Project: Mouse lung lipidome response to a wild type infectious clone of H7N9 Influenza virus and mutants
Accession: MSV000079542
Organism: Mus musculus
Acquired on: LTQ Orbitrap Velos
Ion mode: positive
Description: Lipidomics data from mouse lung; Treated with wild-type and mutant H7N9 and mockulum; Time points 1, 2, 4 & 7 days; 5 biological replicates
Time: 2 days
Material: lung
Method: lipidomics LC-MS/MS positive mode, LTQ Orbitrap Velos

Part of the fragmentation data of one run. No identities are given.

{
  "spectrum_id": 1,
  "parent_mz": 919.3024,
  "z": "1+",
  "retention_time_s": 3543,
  "peaks": [[335.184, 18], [351.296, 18], [503.072, 15], [559.279, 21], [575.435, 23], [576.673, 31], [586.522, 16], [617.491, 35], [711.729, 21], [734.751, 16], [756.621, 16], [757.679, 39], [766.843, 16], [772.712, 22], [832.733, 17], [834.920, 100], [837.732, 23], [859.692, 61], [861.624, 35], [883.692, 16], [900.740, 81], [901.570, 81]]
}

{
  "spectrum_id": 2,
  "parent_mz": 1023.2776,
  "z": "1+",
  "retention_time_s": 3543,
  "peaks": [[689.854, 26], [711.642, 36], [720.575, 20], [739.832, 23], [776.812, 23], [780.783, 35], [783.770, 27], [786.303, 27], [813.729, 26], [823.713, 31], [833.944, 23], [877.636, 21], [893.779, 23], [962.107, 34], [962.843, 20], [965.560, 27], [966.263, 28], [975.820, 24], [979.629, 23], [990.926, 31], [1004.897, 84], [1005.897, 100]]
}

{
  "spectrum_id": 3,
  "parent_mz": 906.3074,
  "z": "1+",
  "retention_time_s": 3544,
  "peaks": [[237.125, 7], [341.063, 6], [355.138, 8], [429.163, 25], [503.213, 9], [505.762, 5], [561.368, 5], [607.237, 9], [645.716, 5], [720.640, 4], [785.016, 6], [819.649, 9], [824.463, 19], [827.968, 6], [829.260, 100], [842.836, 6], [846.619, 10], [859.952, 5], [860.983, 6], [887.776, 11], [888.859, 18], [889.762, 5]]
}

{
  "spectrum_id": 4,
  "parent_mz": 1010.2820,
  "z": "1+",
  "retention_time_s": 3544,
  "peaks": [[267.041, 44], [281.059, 100], [324.949, 47], [341.136, 40], [355.074, 93], [371.090, 83], [415.175, 39], [429.268, 54], [432.329, 24], [433.291, 88], [434.195, 69], [445.210, 63], [503.100, 27], [728.600, 39], [792.551, 23], [810.767, 20], [886.845, 21], [947.912, 19], [950.359, 41], [967.065, 22], [992.107, 59], [993.009, 21]]
}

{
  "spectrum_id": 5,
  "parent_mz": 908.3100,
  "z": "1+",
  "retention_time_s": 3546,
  "peaks": [[306.003, 10], [341.062, 11], [355.083, 21], [385.327, 10], [429.047, 21], [503.113, 11], [534.212, 11], [647.013, 7], [733.483, 8], [778.806, 8], [806.794, 9], [813.548, 9], [819.755, 15], [825.583, 8], [826.815, 14], [831.179, 100], [831.793, 12], [844.652, 10], [845.737, 11], [849.629, 8], [889.471, 20], [890.633, 39]]
}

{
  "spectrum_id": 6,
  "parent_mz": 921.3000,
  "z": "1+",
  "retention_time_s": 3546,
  "peaks": [[192.192, 13], [313.149, 20], [391.332, 19], [556.389, 13], [579.593, 27], [617.661, 19], [629.789, 35], [639.292, 23], [685.375, 18], [703.626, 23], [781.623, 13], [785.634, 68], [810.633, 100], [819.653, 45], [823.754, 12], [836.902, 55], [862.020, 83], [862.646, 12], [878.521, 19], [879.456, 15], [887.665, 14], [903.246, 72]]
}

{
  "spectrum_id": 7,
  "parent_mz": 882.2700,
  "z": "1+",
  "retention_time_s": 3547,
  "peaks": [[163.059, 4], [223.061, 4], [237.078, 100], [238.078, 47], [239.074, 57], [240.076, 11], [241.071, 3], [311.097, 5], [312.097, 3], [313.095, 5]]
}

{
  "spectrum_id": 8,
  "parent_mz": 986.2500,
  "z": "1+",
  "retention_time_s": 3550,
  "peaks": [[131.957, 42], [184.072, 100], [324.343, 45], [337.387, 52], [343.752, 54], [401.742, 48], [470.078, 53], [491.880, 55], [492.593, 45], [512.507, 49], [609.209, 50], [614.064, 51], [636.186, 52], [717.542, 45], [832.881, 45]]
}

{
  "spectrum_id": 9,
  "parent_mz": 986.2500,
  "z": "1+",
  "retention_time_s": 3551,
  "peaks": [[281.146, 76], [282.063, 32], [283.057, 45], [341.054, 50], [343.141, 44], [355.116, 67], [356.177, 30], [357.062, 84], [371.192, 54], [372.072, 56], [373.179, 100], [374.185, 48], [375.168, 33], [429.197, 44], [431.121, 68], [445.194, 44], [447.192, 81], [448.200, 58], [810.833, 30], [925.970, 33], [967.936, 37], [968.877, 45]]
}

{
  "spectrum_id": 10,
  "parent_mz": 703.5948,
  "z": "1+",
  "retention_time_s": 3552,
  "peaks": [[184.072, 100], [339.288, 19], [340.291, 19]]
}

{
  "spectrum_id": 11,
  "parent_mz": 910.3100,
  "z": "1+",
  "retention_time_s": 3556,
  "peaks": [[282.986, 41], [305.953, 51], [445.133, 7], [506.442, 10], [605.538, 9], [626.453, 11], [627.851, 9], [628.570, 8], [649.567, 100], [650.530, 66], [774.678, 8], [808.755, 12], [815.202, 8], [824.694, 9], [825.832, 8], [833.314, 23], [848.921, 8], [850.610, 24], [851.639, 23], [891.871, 19], [892.788, 27], [893.667, 7]]
}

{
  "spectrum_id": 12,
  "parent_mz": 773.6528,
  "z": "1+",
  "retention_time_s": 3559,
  "peaks": [[183.986, 100], [632.602, 29], [755.682, 17]]
}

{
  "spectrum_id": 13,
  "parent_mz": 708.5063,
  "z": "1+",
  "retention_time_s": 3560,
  "peaks": [[184.072, 17], [185.076, 5], [439.201, 21], [495.263, 100], [551.325, 43], [607.388, 8]]
}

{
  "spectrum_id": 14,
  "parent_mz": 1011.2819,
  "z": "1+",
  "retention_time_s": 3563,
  "peaks": [[267.054, 16], [341.175, 15], [355.159, 38], [373.394, 12], [402.370, 29], [429.256, 16], [445.075, 13], [446.135, 14], [447.175, 15], [591.736, 12], [632.695, 12], [729.691, 29], [730.645, 100], [731.677, 18], [807.771, 16], [880.021, 14], [893.862, 13], [951.483, 14], [952.532, 21], [954.134, 12], [994.005, 64], [994.924, 50]]
}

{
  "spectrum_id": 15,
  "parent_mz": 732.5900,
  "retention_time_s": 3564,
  "peaks": [[184.043, 46], [339.309, 3], [340.300, 6], [341.270, 3], [364.260, 11], [365.276, 16], [366.261, 9], [368.347, 5], [369.322, 3], [392.332, 15], [393.314, 23], [394.308, 15], [591.580, 100], [592.338, 4], [714.664, 12]]
}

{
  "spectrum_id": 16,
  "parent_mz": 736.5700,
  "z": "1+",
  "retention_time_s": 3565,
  "peaks": [[124.999, 6], [184.072, 100], [185.076, 25], [186.077, 10]]
}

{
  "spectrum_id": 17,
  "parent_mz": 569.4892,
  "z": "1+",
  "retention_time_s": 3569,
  "peaks": [[159.129, 5], [173.178, 6], [175.211, 5], [177.107, 7], [191.222, 9], [201.084, 5], [211.074, 9], [213.179, 7], [215.114, 40], [243.061, 5], [253.238, 5], [267.159, 93], [285.135, 73], [303.149, 15], [473.428, 5], [506.329, 14], [509.363, 7], [510.219, 5], [513.413, 15], [524.504, 15], [551.463, 100], [552.561, 23]]
}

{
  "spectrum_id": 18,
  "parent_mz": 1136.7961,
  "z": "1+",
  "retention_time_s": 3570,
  "peaks": [[632.162, 6], [632.785, 34], [650.693, 11], [651.729, 4], [794.724, 3], [810.736, 7], [812.777, 6], [956.967, 4], [974.958, 9], [1031.339, 4], [1079.220, 3], [1101.240, 5], [1118.829, 100]]
}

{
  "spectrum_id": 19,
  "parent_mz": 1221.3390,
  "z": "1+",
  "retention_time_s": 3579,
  "peaks": [[293.004, 19], [446.670, 16], [463.302, 18], [536.482, 45], [622.366, 31], [692.595, 27], [784.755, 22], [801.378, 33], [890.431, 34], [899.965, 20], [978.010, 22], [1011.751, 100], [1014.800, 21], [1067.978, 23], [1072.483, 18], [1110.033, 59], [1123.023, 21], [1131.986, 21], [1162.286, 21], [1177.793, 67], [1187.390, 76], [1204.052, 19]]
}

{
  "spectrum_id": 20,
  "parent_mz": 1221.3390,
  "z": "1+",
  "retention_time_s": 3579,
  "peaks": [[355.158, 49], [429.176, 40], [432.222, 53], [503.200, 36], [796.805, 31], [823.808, 38], [826.817, 44], [891.458, 59], [903.488, 23], [929.644, 19], [946.000, 31], [964.568, 51], [1035.078, 26], [1067.922, 27], [1078.067, 23], [1086.972, 30], [1109.077, 44], [1142.164, 25], [1157.340, 39], [1184.747, 29], [1186.259, 100], [1203.446, 70]]
}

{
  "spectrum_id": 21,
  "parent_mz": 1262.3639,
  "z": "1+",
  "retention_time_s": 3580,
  "peaks": [[463.380, 7], [605.774, 19], [639.223, 11], [767.663, 8], [784.875, 16], [794.875, 14], [810.603, 10], [824.804, 13], [839.998, 16], [869.489, 20], [911.969, 9], [927.143, 13], [956.935, 43], [970.708, 20], [1032.146, 9], [1047.323, 8], [1171.427, 8], [1202.824, 7], [1218.897, 14], [1233.366, 14], [1244.922, 100], [1245.816, 96]]
}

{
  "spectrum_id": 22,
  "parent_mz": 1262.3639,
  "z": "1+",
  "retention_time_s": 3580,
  "peaks": [[386.750, 6], [501.498, 9], [614.383, 7], [811.869, 5], [818.840, 6], [900.907, 12], [909.517, 5], [934.547, 9], [948.490, 5], [955.459, 13], [970.892, 10], [1004.755, 10], [1013.213, 6], [1019.854, 7], [1068.750, 11], [1149.911, 12], [1180.802, 9], [1198.951, 5], [1232.321, 8], [1243.895, 48], [1244.696, 100], [1245.620, 11]]
}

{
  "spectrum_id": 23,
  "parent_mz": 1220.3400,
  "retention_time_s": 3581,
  "peaks": [[371.055, 24], [500.345, 22], [587.434, 24], [593.452, 24], [639.437, 18], [801.697, 18], [825.880, 38], [844.332, 22], [903.796, 22], [1033.003, 19], [1037.878, 20], [1064.145, 17], [1097.987, 24], [1122.139, 19], [1130.033, 27], [1159.238, 28], [1160.089, 19], [1175.968, 20], [1184.483, 51], [1185.403, 82], [1200.991, 100], [1202.118, 66]]
}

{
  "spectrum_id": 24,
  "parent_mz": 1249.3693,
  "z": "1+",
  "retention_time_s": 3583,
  "peaks": [[250.847, 11], [280.996, 41], [282.106, 19], [282.898, 13], [341.163, 28], [342.175, 13], [355.062, 100], [357.219, 35], [429.306, 68], [430.111, 53], [431.023, 23], [446.097, 17], [503.144, 42], [504.078, 19], [505.046, 20], [578.071, 10], [651.196, 11], [817.398, 22], [936.830, 12], [977.879, 10], [1036.761, 17], [1187.072, 87]]
}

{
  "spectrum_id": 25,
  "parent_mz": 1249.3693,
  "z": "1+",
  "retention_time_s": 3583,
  "peaks": [[267.885, 13], [281.026, 28], [325.017, 33], [341.108, 29], [355.086, 98], [356.087, 58], [371.188, 8], [416.266, 8], [429.160, 100], [430.265, 14], [446.186, 22], [503.190, 38], [504.085, 24], [519.298, 20], [845.857, 17], [942.709, 18], [945.703, 19], [948.378, 10], [1161.448, 13], [1185.453, 10], [1186.593, 92], [1206.480, 14]]
}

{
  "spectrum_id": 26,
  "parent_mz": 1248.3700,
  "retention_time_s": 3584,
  "peaks": [[281.104, 36], [324.883, 11], [341.081, 30], [355.126, 100], [371.062, 25], [429.050, 95], [430.437, 5], [445.198, 41], [503.138, 38], [651.242, 5], [779.615, 10], [827.045, 9], [877.645, 8], [947.215, 5], [956.906, 5], [1134.243, 6], [1160.835, 5], [1169.318, 11], [1175.156, 5], [1183.990, 8], [1185.369, 70], [1230.097, 6]]
}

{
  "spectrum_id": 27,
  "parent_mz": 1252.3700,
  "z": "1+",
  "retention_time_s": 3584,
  "peaks": [[325.032, 21], [327.190, 19], [341.070, 44], [342.975, 29], [355.130, 21], [356.180, 28], [357.035, 41], [373.179, 23], [430.229, 52], [431.079, 100], [445.072, 19], [446.248, 26], [448.724, 23], [507.035, 29], [786.637, 20], [827.822, 22], [951.112, 42], [1052.004, 19], [1174.000, 23], [1187.708, 19], [1189.434, 77], [1237.279, 26]]
}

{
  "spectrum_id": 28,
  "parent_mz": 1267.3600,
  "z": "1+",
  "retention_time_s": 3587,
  "peaks": [[810.707, 13], [813.774, 30], [825.924, 28], [826.633, 4], [946.059, 11], [956.686, 10], [971.433, 16], [1035.198, 14], [1089.689, 21], [1207.073, 10], [1210.646, 24], [1235.126, 14], [1249.927, 100], [1251.290, 15]]
}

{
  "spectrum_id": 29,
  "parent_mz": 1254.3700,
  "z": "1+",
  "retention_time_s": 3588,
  "peaks": [[326.906, 21], [343.048, 38], [354.964, 20], [356.014, 15], [359.195, 15], [429.148, 26], [430.111, 16], [431.262, 27], [507.182, 17], [627.723, 15], [666.357, 18], [799.676, 29], [807.797, 15], [882.760, 15], [953.419, 17], [971.462, 25], [1159.385, 39], [1174.809, 22], [1189.186, 20], [1190.841, 100], [1210.218, 34], [1236.139, 53]]
}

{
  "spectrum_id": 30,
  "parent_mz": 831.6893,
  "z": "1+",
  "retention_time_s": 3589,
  "peaks": [[183.972, 100], [446.333, 5], [447.419, 5], [690.684, 3], [771.720, 6], [772.576, 8], [773.572, 9], [787.603, 8], [788.642, 6], [812.741, 3], [813.745, 14]]
}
